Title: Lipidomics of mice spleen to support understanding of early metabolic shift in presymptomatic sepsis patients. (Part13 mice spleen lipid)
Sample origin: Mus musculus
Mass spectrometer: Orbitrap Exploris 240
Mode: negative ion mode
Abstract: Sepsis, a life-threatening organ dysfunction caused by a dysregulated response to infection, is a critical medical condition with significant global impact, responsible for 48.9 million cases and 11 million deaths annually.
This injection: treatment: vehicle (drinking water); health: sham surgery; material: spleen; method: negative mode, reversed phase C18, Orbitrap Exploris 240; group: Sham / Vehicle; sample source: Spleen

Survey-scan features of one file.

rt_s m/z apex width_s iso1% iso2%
804 1155.186 8.5e5 16 - -
804 1170.084 6.6e5 6 98 69
804 1186.139 2.1e5 5 - -
804 227.496 1.9e5 5 - -
805 1162.053 9.5e5 5 76 56
805 1160.054 8.4e5 5 91 -
805 953.124 5.8e5 6 - -
805 908.533 4.1e5 3 - -
805 1224.181 3.2e5 8 - -
805 1150.025 3.1e5 3 113 -
805 1117.135 2.2e5 12 - -
805 1254.100 1.9e5 7 - -
805 1163.137 1.8e5 7 - -
805 981.116 1.8e5 4 - -
806 843.659 7.2e5 5 - -
806 954.124 6.0e5 5 87 74
806 914.549 4.6e5 5 59 -
806 836.534 4.5e5 3 40 -
806 1239.168 4.1e5 14 103 -
806 828.590 4.0e5 3 - -
806 1097.158 4.0e5 4 76 -
806 1153.024 4.0e5 5 - -
806 976.520 3.5e5 4 40 -
806 1095.148 3.3e5 5 - -
806 870.562 3.2e5 3 - -
806 221.025 2.8e5 15 - -
806 1132.136 2.7e5 8 64 -
806 1260.135 2.1e5 9 - -
806 982.537 1.9e5 3 - -
806 1242.170 1.8e5 6 - -
806 1019.221 9.4e5 3 99 84
806 743.139 6.7e5 5 65 -
806 1101.167 2.7e5 6 - -
806 944.204 2.3e5 3 - -
807 808.586 2.2e5 3 63 -
807 995.259 1.2e6 4 99 82
807 910.654 4.7e5 5 63 -
807 1178.777 3.2e5 3 - -
808 818.627 6.4e5 8 44 -
808 378.918 3.0e5 20 - -
808 446.905 1.7e5 4 - -
808 1191.157 1.6e5 3 - -
809 692.340 7.9e5 4 - -
809 1024.177 8.8e5 6 - -
809 1156.185 5.7e5 5 - -
809 1204.100 5.1e5 3 67 -
809 1055.090 3.9e5 4 82 98
809 1125.174 3.2e5 4 77 90
810 1153.187 1.5e6 12 80 -
810 1110.117 1.4e6 4 98 91
810 1151.188 1.1e6 12 - -
810 1037.196 1.0e6 4 65 54
810 881.140 7.7e5 4 - -
810 242.943 6.6e5 10 - -
810 1206.098 6.0e5 3 85 60
810 1100.180 4.7e5 8 - -
810 1215.141 4.5e5 6 108 -
810 1097.203 4.1e5 3 - -
810 973.189 3.7e5 4 - -
810 1240.073 2.9e5 3 - -
810 702.544 2.9e5 4 - -
810 1041.194 2.8e5 6 - -
810 1187.176 2.6e5 3 - -
810 508.876 1.9e5 5 - -
810 288.936 1.9e5 8 - -
810 1311.073 1.9e5 5 - -
811 1116.140 2.9e5 6 - -
811 1115.141 2.1e5 5 - -
811 844.643 2.2e5 5 - -
812 848.578 4.8e5 4 42 -
812 894.658 4.2e5 5 76 -
812 1265.228 3.9e5 5 115 -
813 1042.122 1.3e6 3 - -
813 1032.092 9.5e5 3 74 54
813 1040.122 9.4e5 3 97 -
813 833.189 8.5e5 3 63 61
813 964.212 5.6e5 3 - -
813 868.643 5.3e5 5 53 -
813 248.960 3.4e5 4 - -
813 461.115 3.0e5 3 - -
813 1051.150 2.7e5 3 - -
813 1294.160 2.4e5 3 - -
813 796.545 4.8e5 4 41 -
813 1267.227 4.4e5 5 90 50
813 1278.100 4.1e5 3 119 75
813 840.656 3.5e5 3 - -
814 1120.143 1.2e6 3 92 68
814 1128.175 7.6e5 3 98 -
814 1119.144 7.5e5 2 - -
814 310.931 2.7e5 21 - -
815 949.163 6.9e5 3 73 -
815 872.683 4.4e5 3 - -
815 935.202 2.5e5 6 - -
815 1073.166 9.8e5 6 49 -
815 921.150 8.7e5 3 76 71
816 993.649 1.2e6 6 54 -
816 1071.167 8.6e5 6 93 -
816 1221.185 4.5e5 7 97 -
816 1061.637 4.1e5 6 - -
817 847.645 1.3e6 5 52 71
